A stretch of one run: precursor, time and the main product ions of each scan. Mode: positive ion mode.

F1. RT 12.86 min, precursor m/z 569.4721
strong (>30%): 569.473
medium (5-30%): 567.458
weak (<5%): 283.264

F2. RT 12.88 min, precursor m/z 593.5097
strong (>30%): 593.510
medium (5-30%): 591.492

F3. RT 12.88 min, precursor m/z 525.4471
strong (>30%): 523.431 525.448
medium (5-30%): 250.252
weak (<5%): 264.270

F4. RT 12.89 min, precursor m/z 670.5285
strong (>30%): 670.527
medium (5-30%): 283.262 309.277 311.295 668.615

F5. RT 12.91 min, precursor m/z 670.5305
strong (>30%): 283.263 670.533
medium (5-30%): 284.264 309.279 310.281 311.291 340.327

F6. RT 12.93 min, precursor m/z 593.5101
strong (>30%): 593.510

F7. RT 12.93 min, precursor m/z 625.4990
strong (>30%): 625.500
medium (5-30%): 283.266 297.278
weak (<5%): 269.242 311.294

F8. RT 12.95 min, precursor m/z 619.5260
strong (>30%): 227.200 619.525
medium (5-30%): 199.168 228.203
weak (<5%): 200.174

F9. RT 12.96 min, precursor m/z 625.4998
strong (>30%): 625.500
medium (5-30%): 283.263
weak (<5%): 227.200 311.296 312.300 622.533 623.487

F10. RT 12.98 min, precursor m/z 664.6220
strong (>30%): 309.278 311.294 664.621
medium (5-30%): 283.263 310.282 312.297
weak (<5%): 313.297 339.322

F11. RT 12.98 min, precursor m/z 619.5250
strong (>30%): 227.200 619.526
medium (5-30%): 199.168 228.204
weak (<5%): 255.235

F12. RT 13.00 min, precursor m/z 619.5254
strong (>30%): 619.526
medium (5-30%): 199.169 227.199
weak (<5%): 200.174

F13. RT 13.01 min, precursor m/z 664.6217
strong (>30%): 309.279 311.294 664.622
medium (5-30%): 283.262 310.280 312.298
weak (<5%): 109.103 313.301 339.324 384.346 661.530

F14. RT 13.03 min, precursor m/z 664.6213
strong (>30%): 309.279 311.294 664.620
medium (5-30%): 283.261 310.282 312.296 339.327
weak (<5%): 307.264 313.299 384.345

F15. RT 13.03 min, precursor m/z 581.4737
strong (>30%): 581.472
weak (<5%): 311.293 579.453

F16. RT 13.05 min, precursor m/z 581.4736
strong (>30%): 581.475
weak (<5%): 581.915

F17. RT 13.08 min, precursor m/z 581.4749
strong (>30%): 581.475
medium (5-30%): 581.411
weak (<5%): 581.910

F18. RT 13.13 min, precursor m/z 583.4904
strong (>30%): 583.490
medium (5-30%): 581.476
weak (<5%): 311.290

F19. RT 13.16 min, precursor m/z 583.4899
strong (>30%): 583.487
medium (5-30%): 581.472

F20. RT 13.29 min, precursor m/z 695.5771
strong (>30%): 311.294 695.579
medium (5-30%): 309.278 312.297 339.326
weak (<5%): 297.274 298.277 313.301

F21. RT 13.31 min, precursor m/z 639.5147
strong (>30%): 639.515
medium (5-30%): 283.264 311.293 312.296 579.534
weak (<5%): 284.268 309.281 580.532 637.511

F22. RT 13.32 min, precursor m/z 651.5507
strong (>30%): 283.262 297.278 311.293 651.553
medium (5-30%): 298.285 309.274 312.298 325.310 370.332 398.361
weak (<5%): 649.541

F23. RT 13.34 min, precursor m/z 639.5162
strong (>30%): 639.515
medium (5-30%): 283.263 309.278 311.295 579.534
weak (<5%): 312.295 313.304 580.531 637.514

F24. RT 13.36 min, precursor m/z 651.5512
strong (>30%): 311.293 651.554
medium (5-30%): 283.263 297.278 298.282 312.297 370.329 398.360
weak (<5%): 309.275

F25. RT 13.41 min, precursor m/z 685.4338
strong (>30%): 685.433
weak (<5%): 609.394

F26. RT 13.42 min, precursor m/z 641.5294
strong (>30%): 641.529
medium (5-30%): 283.263 639.513
weak (<5%): 311.297

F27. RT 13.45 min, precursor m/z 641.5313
strong (>30%): 641.533
medium (5-30%): 311.294 638.612 639.514
weak (<5%): 283.264 284.259 639.449

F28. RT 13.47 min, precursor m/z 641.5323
strong (>30%): 641.535
medium (5-30%): 283.261 311.294
weak (<5%): 638.610 639.519 639.610

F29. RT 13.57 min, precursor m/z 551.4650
strong (>30%): 551.465
weak (<5%): 270.246 298.346 326.308

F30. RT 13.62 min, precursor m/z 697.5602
strong (>30%): 311.294 697.558
medium (5-30%): 309.280 312.298 339.325

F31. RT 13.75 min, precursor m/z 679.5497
strong (>30%): 679.550
medium (5-30%): 309.276 311.293 398.362 677.569

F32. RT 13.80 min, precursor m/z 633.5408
strong (>30%): 633.541
medium (5-30%): 614.583
weak (<5%): 615.582

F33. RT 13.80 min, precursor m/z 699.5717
strong (>30%): 311.294 699.570
medium (5-30%): 307.263 312.297 697.654
weak (<5%): 696.646

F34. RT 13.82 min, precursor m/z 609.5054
strong (>30%): 607.525 609.506
weak (<5%): 283.263

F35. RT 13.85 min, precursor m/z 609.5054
strong (>30%): 607.525 609.506
weak (<5%): 283.259

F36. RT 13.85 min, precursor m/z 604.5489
strong (>30%): 227.200 255.232 283.263
medium (5-30%): 256.235 269.247 284.264 311.288

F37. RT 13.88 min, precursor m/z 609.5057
strong (>30%): 607.525 609.505
weak (<5%): 255.235 283.263

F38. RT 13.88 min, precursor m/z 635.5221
strong (>30%): 633.541 635.522
medium (5-30%): 311.292

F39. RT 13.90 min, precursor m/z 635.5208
strong (>30%): 633.541 635.520
weak (<5%): 283.264 309.282 311.296

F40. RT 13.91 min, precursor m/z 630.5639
strong (>30%): 281.248 282.252 309.280 310.282
medium (5-30%): 253.223

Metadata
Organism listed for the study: Homo sapiens
Mass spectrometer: maXis
Material: child mattress dust
Health: no asthma
Dataset: Mattress Dust
Keywords: asthma
Repository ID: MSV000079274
